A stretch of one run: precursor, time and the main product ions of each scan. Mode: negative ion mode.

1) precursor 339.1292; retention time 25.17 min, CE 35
160.935 | 7; 207.092 | 100

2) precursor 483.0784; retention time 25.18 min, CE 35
199.043 | 17; 232.972 | 5; 243.173 | 5; 264.959 | 4; 287.196 | 14; 327.266 | 6; 329.126 | 10; 347.082 | 4; 353.096 | 9; 355.252 | 7; 361.180 | 24; 372.238 | 11; 373.210 | 80; 394.144 | 4; 399.228 | 8; 404.430 | 9; 405.226 | 29; 416.413 | 15; 417.300 | 73; 421.267 | 6; 438.442 | 21; 439.256 | 100; 449.202 | 6; 465.105 | 18

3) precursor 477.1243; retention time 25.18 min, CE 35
157.095 | 13; 159.162 | 4; 175.021 | 8; 201.123 | 7; 217.113 | 30; 275.063 | 6; 277.035 | 29; 283.193 | 6; 287.178 | 17; 301.067 | 13; 319.093 | 27; 337.149 | 100; 384.245 | 6; 385.067 | 6; 412.316 | 5; 417.229 | 6; 433.252 | 6; 459.252 | 50

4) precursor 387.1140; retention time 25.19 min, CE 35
340.673 | 25; 341.294 | 100

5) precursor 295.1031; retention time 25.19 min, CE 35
87.007 | 11; 88.871 | 67; 100.953 | 46; 112.999 | 87; 118.907 | 100; 125.071 | 9; 131.000 | 31; 133.028 | 21; 143.046 | 68; 148.910 | 10; 160.195 | 4; 161.026 | 19; 178.961 | 41; 180.968 | 4; 249.169 | 8; 250.894 | 5

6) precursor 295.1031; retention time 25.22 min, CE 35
86.971 | 5; 88.911 | 61; 100.980 | 63; 112.904 | 82; 115.138 | 8; 118.909 | 100; 124.942 | 11; 130.966 | 30; 133.013 | 24; 143.001 | 65; 149.006 | 14; 161.021 | 22; 178.998 | 36; 181.209 | 10; 248.928 | 5; 251.044 | 7; 277.155 | 7

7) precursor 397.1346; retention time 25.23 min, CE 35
113.034 | 30; 128.937 | 4; 157.021 | 24; 161.049 | 34; 174.915 | 51; 175.921 | 5; 221.060 | 86; 222.080 | 19; 279.097 | 7; 317.240 | 4; 335.146 | 37; 336.267 | 11; 337.161 | 77; 338.177 | 20; 361.290 | 7; 379.219 | 100; 380.275 | 26

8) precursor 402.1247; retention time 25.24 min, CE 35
119.088 | 13; 137.028 | 17; 282.091 | 29; 285.266 | 8; 310.876 | 13; 314.887 | 29; 318.200 | 27; 321.930 | 15; 323.344 | 26; 340.019 | 72; 341.357 | 7; 355.277 | 5; 355.980 | 100; 356.683 | 8; 358.194 | 42; 370.143 | 6; 383.886 | 25; 384.673 | 33

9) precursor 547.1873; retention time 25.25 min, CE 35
501.339 | 100

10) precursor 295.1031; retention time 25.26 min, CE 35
84.930 | 8; 86.873 | 7; 88.891 | 71; 95.035 | 4; 100.996 | 79; 112.961 | 82; 114.961 | 7; 118.965 | 100; 124.882 | 13; 130.968 | 59; 133.020 | 29; 142.999 | 55; 148.885 | 12; 160.913 | 24; 178.898 | 53; 181.045 | 29; 237.061 | 7; 249.042 | 13; 251.036 | 5; 253.155 | 4; 277.233 | 6

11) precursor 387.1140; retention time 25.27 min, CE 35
340.408 | 10; 341.243 | 100

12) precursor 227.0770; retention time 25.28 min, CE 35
180.985 | 100

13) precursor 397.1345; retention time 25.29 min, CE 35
112.970 | 31; 114.038 | 6; 129.039 | 9; 157.006 | 19; 158.986 | 5; 160.877 | 33; 162.038 | 6; 173.031 | 8; 174.922 | 37; 175.936 | 12; 221.143 | 94; 222.126 | 38; 292.148 | 4; 335.145 | 26; 336.221 | 19; 337.227 | 44; 338.221 | 37; 354.325 | 6; 361.200 | 5; 379.270 | 100; 380.248 | 71

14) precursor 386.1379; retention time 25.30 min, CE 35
339.300 | 9; 340.182 | 100

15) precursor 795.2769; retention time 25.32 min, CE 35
397.209 | 100; 748.723 | 8; 776.982 | 5

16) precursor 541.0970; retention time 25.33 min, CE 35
257.149 | 19; 275.179 | 8; 322.894 | 8; 327.162 | 18; 345.185 | 29; 361.269 | 6; 376.437 | 5; 377.221 | 42; 387.253 | 19; 399.157 | 7; 411.275 | 25; 413.309 | 6; 419.227 | 4; 431.302 | 11; 439.221 | 15; 451.189 | 4; 453.228 | 4; 457.283 | 45; 463.168 | 8; 465.267 | 8; 471.205 | 5; 475.348 | 95; 489.230 | 26; 505.047 | 8; 507.201 | 55; 522.601 | 12; 523.285 | 100

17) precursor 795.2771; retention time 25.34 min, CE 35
397.297 | 100; 453.276 | 4; 704.990 | 6; 749.209 | 5; 751.645 | 5

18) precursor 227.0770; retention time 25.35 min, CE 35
181.020 | 100; 210.928 | 5

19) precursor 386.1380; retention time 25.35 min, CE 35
339.248 | 11; 340.169 | 100

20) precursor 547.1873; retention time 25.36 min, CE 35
316.131 | 4; 451.299 | 6; 501.519 | 17; 502.389 | 100; 530.270 | 7

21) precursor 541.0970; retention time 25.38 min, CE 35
199.180 | 4; 257.164 | 15; 275.177 | 5; 323.081 | 9; 327.221 | 16; 341.117 | 4; 345.219 | 28; 361.218 | 6; 377.069 | 39; 387.178 | 20; 399.334 | 4; 411.231 | 24; 413.185 | 4; 419.311 | 4; 431.136 | 8; 437.112 | 6; 439.206 | 11; 445.373 | 6; 457.309 | 31; 463.165 | 6; 465.269 | 5; 471.200 | 4; 475.238 | 100; 489.266 | 21; 505.101 | 7; 507.223 | 48; 522.615 | 12; 523.273 | 86

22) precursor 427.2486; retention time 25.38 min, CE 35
156.919 | 8; 159.029 | 9; 161.087 | 26; 169.152 | 8; 174.949 | 24; 181.185 | 5; 193.110 | 7; 212.986 | 62; 233.024 | 6; 251.215 | 48; 254.893 | 6; 271.051 | 5; 275.165 | 6; 279.953 | 4; 295.172 | 12; 311.192 | 78; 321.293 | 7; 329.040 | 19; 330.093 | 6; 335.114 | 18; 336.862 | 20; 339.227 | 16; 349.337 | 4; 365.199 | 26; 367.252 | 36; 381.158 | 90; 383.471 | 22; 384.181 | 9; 407.271 | 5; 409.175 | 100

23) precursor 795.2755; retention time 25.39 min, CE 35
397.269 | 100; 487.311 | 5; 583.693 | 4; 645.305 | 11; 665.401 | 5; 697.524 | 6; 708.296 | 4; 751.213 | 7; 776.157 | 11; 776.837 | 8; 777.441 | 16

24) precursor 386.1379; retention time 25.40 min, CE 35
266.277 | 4; 339.328 | 18; 340.296 | 100

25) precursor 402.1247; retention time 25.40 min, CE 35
156.197 | 7; 159.127 | 10; 183.113 | 12; 238.156 | 26; 240.892 | 24; 258.099 | 14; 309.993 | 27; 314.988 | 15; 330.851 | 7; 355.988 | 74; 357.029 | 22; 358.020 | 34; 360.177 | 12; 374.133 | 49; 384.135 | 100

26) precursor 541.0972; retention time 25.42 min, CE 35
199.016 | 6; 233.118 | 5; 257.064 | 14; 275.199 | 6; 291.176 | 4; 327.203 | 13; 345.185 | 32; 361.298 | 5; 377.164 | 36; 387.115 | 16; 399.236 | 7; 411.212 | 29; 413.361 | 7; 419.289 | 6; 431.310 | 7; 439.264 | 11; 445.123 | 6; 457.298 | 41; 463.366 | 8; 465.130 | 6; 471.279 | 5; 474.581 | 7; 475.306 | 100; 479.088 | 5; 489.173 | 25; 506.664 | 5; 507.310 | 45; 523.120 | 100

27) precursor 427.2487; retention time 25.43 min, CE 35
128.948 | 10; 156.949 | 16; 161.075 | 4; 175.067 | 18; 195.180 | 6; 213.136 | 32; 249.163 | 5; 250.976 | 48; 259.225 | 9; 277.253 | 8; 311.247 | 71; 331.396 | 5; 336.980 | 6; 339.180 | 26; 342.234 | 10; 365.343 | 20; 367.137 | 46; 379.200 | 6; 381.252 | 49; 382.995 | 12; 391.330 | 19; 409.207 | 100

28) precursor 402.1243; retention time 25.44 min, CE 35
124.884 | 4; 137.969 | 18; 139.048 | 6; 209.253 | 5; 250.005 | 14; 255.302 | 9; 269.889 | 14; 307.205 | 7; 316.038 | 25; 317.860 | 9; 355.141 | 38; 356.167 | 100; 357.075 | 22; 358.250 | 12; 359.260 | 10; 384.119 | 39

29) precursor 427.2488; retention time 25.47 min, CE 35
144.853 | 5; 158.827 | 6; 161.033 | 15; 174.835 | 14; 213.170 | 37; 251.125 | 19; 307.195 | 5; 309.175 | 12; 311.261 | 100; 329.207 | 6; 336.770 | 12; 338.932 | 6; 342.285 | 4; 347.128 | 6; 351.248 | 6; 365.223 | 16; 367.223 | 31; 381.271 | 55; 381.942 | 11; 383.109 | 15; 407.176 | 10; 409.220 | 62; 410.188 | 4; 418.266 | 6

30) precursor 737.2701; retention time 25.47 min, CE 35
264.863 | 8; 288.213 | 5; 397.321 | 100; 435.439 | 6; 447.210 | 5; 507.311 | 7; 524.156 | 7; 545.559 | 5; 607.273 | 6; 620.935 | 7; 657.239 | 36; 719.353 | 27

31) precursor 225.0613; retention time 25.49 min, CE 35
178.966 | 100; 181.067 | 10; 206.969 | 18

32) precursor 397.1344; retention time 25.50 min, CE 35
113.020 | 17; 156.961 | 24; 161.046 | 25; 175.011 | 39; 221.081 | 69; 261.038 | 6; 279.179 | 16; 335.234 | 27; 337.202 | 66; 351.139 | 8; 361.247 | 5; 379.202 | 100

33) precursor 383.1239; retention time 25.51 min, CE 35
203.178 | 8; 245.208 | 7; 263.065 | 100; 275.189 | 6; 365.211 | 26; 367.297 | 9

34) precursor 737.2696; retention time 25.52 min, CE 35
339.280 | 30; 397.388 | 90; 443.307 | 26; 471.191 | 18; 541.342 | 15; 546.036 | 35; 607.304 | 21; 645.416 | 31; 657.241 | 100; 659.320 | 26; 691.240 | 20; 693.658 | 67

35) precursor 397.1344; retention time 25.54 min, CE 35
112.880 | 19; 128.943 | 5; 157.012 | 11; 161.093 | 16; 174.981 | 31; 221.160 | 85; 279.172 | 4; 321.303 | 6; 335.115 | 22; 337.200 | 67; 351.352 | 4; 361.261 | 7; 379.230 | 100

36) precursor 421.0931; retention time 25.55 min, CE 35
259.074 | 6; 333.110 | 100

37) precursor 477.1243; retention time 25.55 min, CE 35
138.993 | 11; 141.138 | 4; 159.015 | 7; 160.979 | 13; 164.793 | 5; 174.878 | 23; 193.016 | 9; 201.161 | 6; 216.925 | 22; 221.092 | 7; 251.039 | 5; 277.031 | 39; 283.091 | 11; 295.102 | 6; 301.018 | 9; 319.162 | 21; 337.218 | 100; 356.975 | 5; 384.298 | 9; 385.085 | 5; 389.453 | 10; 395.124 | 8; 396.814 | 14; 410.937 | 10; 415.366 | 11; 417.168 | 14; 430.973 | 8; 432.294 | 5; 433.223 | 49; 445.077 | 8; 459.058 | 43

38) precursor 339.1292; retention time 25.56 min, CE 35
161.058 | 7; 207.074 | 100

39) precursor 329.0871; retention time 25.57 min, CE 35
101.040 | 9; 104.899 | 15; 112.975 | 15; 118.922 | 24; 126.987 | 6; 142.969 | 10; 148.893 | 100; 160.951 | 7; 167.050 | 4; 178.992 | 5; 198.996 | 5; 199.952 | 4; 227.257 | 4; 236.985 | 5; 239.167 | 5; 241.074 | 5; 283.007 | 30; 284.850 | 5; 311.017 | 11

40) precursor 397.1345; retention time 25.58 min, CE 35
112.865 | 15; 128.910 | 9; 157.052 | 11; 160.972 | 13; 174.977 | 37; 221.143 | 70; 260.923 | 8; 279.198 | 8; 335.344 | 29; 337.181 | 46; 379.281 | 100

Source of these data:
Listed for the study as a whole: Petroselinum crispum, blank sample
Mass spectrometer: LTQ-FT (Thermo Fisher Scientific)
Sample: tissue: root; organism: Petroselinum crispum; treatment: cultivation shelf grown, 15N labeled
Dataset: LC-MS analysis of parsley
